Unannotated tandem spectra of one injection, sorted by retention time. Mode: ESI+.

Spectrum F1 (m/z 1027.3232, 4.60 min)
337.250: 1.9; 462.265: 34.5;
463.265: 5.9; 464.256: 1.0;
480.276: 52.1; 481.277: 7.8;
498.286: 98.8; 499.292: 13.9;
516.297: 100.0; 517.255: 1.5;
517.299: 12.7; 518.296: 1.2;
1013.562: 5.5; 1014.579: 3.1

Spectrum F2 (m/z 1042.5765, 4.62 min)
462.266: 30.7; 463.276: 11.8;
464.272: 7.9; 480.276: 39.7;
481.285: 10.4; 498.292: 81.5;
499.289: 25.4; 516.300: 80.7;
517.297: 19.8; 518.304: 8.5;
533.321: 28.1; 534.324: 8.6;
538.280: 33.2; 539.287: 10.3;
1031.585: 100.0; 1032.592: 81.1;
1033.602: 37.9; 1034.600: 16.8

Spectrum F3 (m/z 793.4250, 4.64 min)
189.083: 7.9; 244.130: 17.2;
337.251: 23.8; 338.252: 10.6;
462.267: 100.0; 463.270: 43.9;
464.262: 10.7; 480.239: 12.7;
480.276: 76.2; 481.288: 28.2;
482.282: 12.1; 498.286: 63.5;
499.287: 11.3; 500.295: 7.6;
516.301: 23.4; 517.298: 8.6;
538.277: 67.8; 539.293: 13.1

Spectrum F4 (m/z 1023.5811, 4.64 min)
337.249: 20.5; 462.265: 100.0;
463.264: 37.2; 464.271: 7.2;
480.270: 48.9; 481.276: 30.2;
482.278: 10.5; 498.285: 56.9;
499.292: 16.8; 516.295: 50.0;
517.291: 19.5; 533.308: 13.2;
538.290: 24.6; 539.281: 8.0;
1013.558: 18.6; 1014.576: 12.7;
1014.623: 10.0; 1016.580: 7.3

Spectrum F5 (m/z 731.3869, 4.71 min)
120.077: 8.8; 136.077: 7.3;
143.117: 7.3; 191.080: 12.3;
201.125: 8.3; 217.116: 7.6;
219.076: 10.2; 227.095: 6.2;
228.132: 6.7; 263.139: 100.0;
264.139: 16.2; 277.157: 13.6;
278.117: 7.7; 278.150: 6.2;
290.110: 8.1; 337.257: 9.5;
342.206: 6.6; 462.263: 17.5

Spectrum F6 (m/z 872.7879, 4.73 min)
127.089: 13.3; 187.107: 16.3;
209.051: 9.4; 215.141: 8.2;
229.149: 11.8; 274.095: 8.1;
316.131: 8.3; 316.183: 100.0;
317.188: 24.2; 337.253: 10.9;
446.253: 14.0; 462.264: 60.8;
463.259: 32.5; 480.290: 18.2;
481.281: 11.1; 498.279: 17.3;
538.282: 10.3; 866.729: 8.1

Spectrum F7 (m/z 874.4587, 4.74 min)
86.096: 8.9; 120.082: 7.9;
129.101: 9.3; 147.072: 7.1;
185.066: 9.1; 229.149: 8.3;
231.169: 7.2; 245.137: 9.1;
284.082: 9.6; 316.185: 100.0;
337.256: 8.4; 462.262: 38.9;
463.263: 30.8; 464.262: 10.4;
480.281: 34.1; 498.290: 12.0;
538.284: 11.4; 845.373: 8.4

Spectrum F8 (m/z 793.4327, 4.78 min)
173.128: 26.7; 199.178: 25.0;
227.177: 92.0; 263.137: 52.4;
326.240: 100.0; 327.251: 38.8;
376.221: 23.6; 419.228: 20.4;
425.311: 47.9; 426.319: 21.0;
462.270: 31.6; 475.306: 17.9;
504.305: 21.4; 532.309: 84.7;
533.319: 24.0; 588.373: 36.5;
589.377: 30.5; 793.438: 18.1

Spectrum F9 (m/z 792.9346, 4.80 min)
199.178: 17.7; 227.132: 20.9;
227.172: 98.2; 228.173: 21.8;
263.133: 30.4; 326.237: 100.0;
327.240: 18.4; 419.222: 19.4;
425.309: 66.5; 426.319: 22.7;
462.254: 20.9; 475.288: 17.7;
489.301: 30.2; 532.299: 50.8;
533.304: 24.1; 560.371: 16.4;
588.363: 49.5; 589.361: 26.8

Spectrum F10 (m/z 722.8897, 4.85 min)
86.096: 22.8; 120.079: 15.2;
129.099: 24.1; 187.069: 94.6;
254.148: 34.7; 260.197: 14.1;
272.154: 49.1; 300.152: 100.0;
301.151: 18.3; 375.220: 21.2;
397.203: 13.9; 450.236: 12.7;
462.252: 13.3; 521.321: 11.9;
573.311: 50.7; 573.810: 37.6;
581.324: 12.6; 722.888: 35.5

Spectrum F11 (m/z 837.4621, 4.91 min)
102.055: 16.7; 149.072: 9.0;
186.105: 7.9; 187.108: 14.2;
217.112: 8.2; 230.155: 7.8;
263.138: 100.0; 264.144: 24.9;
341.212: 16.6; 350.156: 8.6;
462.270: 12.8; 470.265: 8.2;
498.278: 14.2; 504.310: 21.7;
522.324: 16.1; 538.276: 8.9;
554.232: 9.0; 587.266: 9.0

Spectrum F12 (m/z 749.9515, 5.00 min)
166.082: 1.1; 201.165: 1.5;
354.180: 1.0; 462.259: 2.9;
464.189: 1.1; 464.280: 100.0;
465.284: 27.7; 466.281: 9.5;
467.279: 1.6; 480.278: 1.7;
482.292: 32.5; 483.296: 10.4;
484.288: 2.3; 500.304: 9.6;
501.318: 2.0

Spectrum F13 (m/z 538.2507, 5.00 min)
84.083: 3.8; 99.080: 3.2;
110.074: 3.1; 117.033: 4.3;
128.006: 3.6; 147.114: 6.0;
147.997: 5.2; 166.060: 3.4;
195.108: 3.8; 199.145: 3.5;
281.176: 3.7; 422.339: 3.4;
487.255: 3.5; 502.219: 13.2;
520.239: 21.1; 521.245: 4.4;
536.224: 7.7; 538.246: 100.0

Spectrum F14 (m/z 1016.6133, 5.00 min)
462.259: 14.7; 463.266: 4.9;
464.281: 100.0; 465.284: 26.4;
466.292: 8.3; 480.274: 13.8;
482.294: 44.3; 483.301: 10.2;
498.288: 15.7; 499.286: 5.7;
500.300: 14.7; 501.293: 4.2;
504.278: 3.9; 516.296: 6.0;
517.325: 5.8; 522.285: 21.3;
523.289: 5.4; 999.603: 3.8

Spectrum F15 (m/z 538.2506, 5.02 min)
114.103: 5.4; 120.087: 7.9;
129.100: 8.2; 148.001: 13.3;
159.108: 6.2; 161.132: 7.9;
182.113: 6.3; 185.050: 5.4;
214.163: 6.0; 363.233: 6.4;
391.191: 5.5; 413.247: 6.1;
486.264: 7.7; 487.257: 5.7;
502.232: 17.0; 520.243: 26.8;
521.257: 11.7; 538.249: 100.0

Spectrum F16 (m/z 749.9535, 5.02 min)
129.099: 1.4; 264.133: 1.7;
339.271: 2.6; 340.277: 1.9;
354.168: 2.0; 464.198: 5.7;
464.281: 100.0; 465.196: 1.5;
465.285: 30.3; 466.280: 12.1;
467.284: 1.7; 480.284: 1.8;
482.290: 32.1; 483.294: 9.6;
484.297: 1.5; 500.259: 2.4;
500.303: 7.4; 501.315: 2.8

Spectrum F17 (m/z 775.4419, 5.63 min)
86.095: 82.2; 120.080: 73.0;
132.088: 60.3; 160.091: 43.7;
171.117: 48.2; 189.082: 71.2;
200.141: 100.0; 201.128: 42.5;
217.142: 45.4; 229.163: 67.2;
244.140: 46.5; 313.146: 61.5;
366.131: 52.3; 373.183: 47.7;
392.174: 48.2; 415.324: 41.9;
462.272: 70.1; 655.421: 40.2

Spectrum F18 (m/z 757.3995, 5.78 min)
121.081: 5.7; 136.078: 7.8;
143.119: 8.2; 184.072: 43.0;
186.128: 6.6; 212.128: 7.1;
215.135: 7.2; 243.119: 5.7;
244.127: 10.0; 260.107: 7.0;
299.133: 41.0; 366.143: 6.5;
422.210: 6.4; 441.294: 5.5;
475.167: 100.0; 478.272: 6.8;
516.302: 5.7; 757.394: 10.5

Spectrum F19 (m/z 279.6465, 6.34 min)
86.097: 17.3; 91.058: 5.3;
104.104: 14.6; 112.990: 16.7;
124.999: 52.4; 136.930: 5.7;
146.996: 7.4; 162.945: 5.7;
180.958: 18.4; 181.025: 26.0;
184.072: 100.0; 190.962: 5.3;
192.956: 7.1; 198.968: 20.5;
216.971: 13.2; 228.978: 10.4;
240.099: 21.4; 258.124: 5.4

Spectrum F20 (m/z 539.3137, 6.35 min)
86.097: 4.6; 104.107: 10.0;
105.069: 1.3; 146.981: 68.5;
164.973: 1.1; 181.023: 1.3;
184.074: 5.8; 240.099: 14.4;
337.213: 2.7; 337.273: 50.4;
338.277: 4.5; 359.256: 7.5;
473.188: 2.6; 474.200: 1.6;
483.247: 100.0; 484.246: 5.6;
502.255: 1.7; 539.311: 3.6

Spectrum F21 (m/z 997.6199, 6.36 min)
184.072: 65.4; 185.075: 4.1;
482.320: 1.9; 502.327: 2.5;
520.337: 100.0; 521.341: 27.8;
522.342: 4.7

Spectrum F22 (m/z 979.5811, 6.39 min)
184.072: 7.5; 216.062: 5.0;
337.272: 26.2; 338.278: 5.7;
361.274: 27.1; 362.272: 8.5;
460.280: 10.5; 478.291: 77.8;
479.294: 16.6; 480.294: 3.7;
484.278: 12.0; 485.293: 4.7;
500.272: 7.8; 502.292: 100.0;
503.296: 27.4; 504.297: 4.8;
527.291: 3.5; 544.339: 5.2

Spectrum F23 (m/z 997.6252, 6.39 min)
184.072: 100.0; 185.067: 3.3;
338.277: 3.5; 385.272: 4.6;
478.289: 10.7; 479.292: 3.4;
494.315: 11.5; 500.269: 8.0;
502.291: 7.7; 520.335: 55.2;
521.341: 20.5; 522.351: 5.6;
524.272: 5.0; 526.285: 4.8;
544.332: 3.2; 545.345: 4.8;
566.320: 8.9; 568.345: 4.5

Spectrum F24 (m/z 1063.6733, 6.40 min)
184.072: 100.0; 337.275: 7.0;
479.293: 5.9; 494.328: 6.8;
502.287: 6.3; 520.338: 43.5;
521.336: 13.5; 542.326: 22.4;
544.336: 38.7; 545.344: 9.6;
566.323: 21.8; 568.335: 12.8;
569.357: 4.9; 570.332: 5.4;
586.344: 7.8; 590.325: 7.6;
616.341: 10.7; 1063.675: 10.3

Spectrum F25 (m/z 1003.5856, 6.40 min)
184.071: 16.9; 216.059: 8.7;
361.273: 25.8; 362.273: 11.3;
385.270: 21.0; 386.285: 6.3;
478.293: 28.1; 479.295: 9.2;
484.280: 28.5; 500.270: 14.6;
502.292: 100.0; 503.295: 21.1;
508.277: 7.9; 520.340: 9.1;
524.275: 24.4; 525.275: 6.7;
526.292: 43.5; 527.297: 13.1

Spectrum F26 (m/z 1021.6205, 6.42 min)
104.108: 15.0; 120.075: 2.0;
184.071: 11.0; 187.072: 2.4;
227.094: 2.1; 263.126: 2.1;
313.268: 3.2; 337.276: 4.2;
494.333: 2.1; 502.306: 2.1;
520.280: 5.6; 520.339: 100.0;
521.339: 24.0; 522.341: 7.5;
542.319: 22.5; 543.321: 6.0;
544.335: 5.1; 845.213: 2.4

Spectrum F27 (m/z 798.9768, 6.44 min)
86.094: 5.3; 104.106: 100.0;
105.109: 4.7; 198.087: 3.2;
203.100: 3.4; 215.140: 3.7;
483.250: 14.4; 502.322: 5.3;
507.256: 3.1; 520.333: 35.0;
534.351: 4.5; 535.350: 5.3;
539.311: 10.8; 539.819: 8.2;
542.320: 90.8; 543.319: 20.4;
544.318: 3.6; 566.329: 11.5

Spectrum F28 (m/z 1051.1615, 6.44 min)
104.109: 9.2; 184.072: 2.6;
520.338: 100.0; 521.346: 30.6;
522.340: 11.6; 534.347: 2.3;
542.267: 2.7; 542.326: 29.2;
543.326: 12.3; 544.339: 10.4;
545.347: 4.7; 568.340: 3.1;
569.325: 2.8; 1039.670: 36.6;
1040.594: 2.8; 1040.677: 26.0;
1041.679: 5.3; 1042.689: 3.7

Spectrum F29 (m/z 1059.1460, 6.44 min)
104.106: 12.7; 184.075: 2.6;
502.308: 2.7; 520.253: 3.1;
520.338: 100.0; 521.341: 14.9;
534.343: 2.7; 542.232: 2.9;
542.322: 59.6; 543.324: 16.7;
544.338: 62.4; 545.341: 9.1;
568.336: 5.5; 623.443: 7.5;
647.441: 6.6; 1039.693: 5.4;
1040.664: 3.7; 1059.159: 11.6

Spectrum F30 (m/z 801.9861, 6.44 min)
104.103: 100.0; 105.108: 9.5;
184.058: 7.1; 483.220: 7.6;
483.252: 7.4; 484.240: 7.2;
502.318: 4.6; 520.336: 50.3;
521.331: 10.3; 521.378: 6.8;
542.310: 95.9; 543.327: 19.3;
544.334: 12.3; 545.336: 8.7;
566.258: 5.1; 566.311: 19.9;
567.322: 5.0; 799.488: 5.3

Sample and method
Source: Mus musculus
MS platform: maXis
Study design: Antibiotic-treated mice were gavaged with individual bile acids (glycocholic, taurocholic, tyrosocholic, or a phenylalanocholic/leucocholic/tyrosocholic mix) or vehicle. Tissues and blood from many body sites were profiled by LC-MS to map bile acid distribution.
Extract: methanol-water (7:3)
Health: healthy
Method: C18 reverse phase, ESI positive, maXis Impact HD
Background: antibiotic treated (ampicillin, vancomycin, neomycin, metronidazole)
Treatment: gavage of Taurocholic acid
Material: duodenum
Study: Antibiotic Mice All Tissue
Tags: Antibiotics, Bile Acids, Mice tissue
Repository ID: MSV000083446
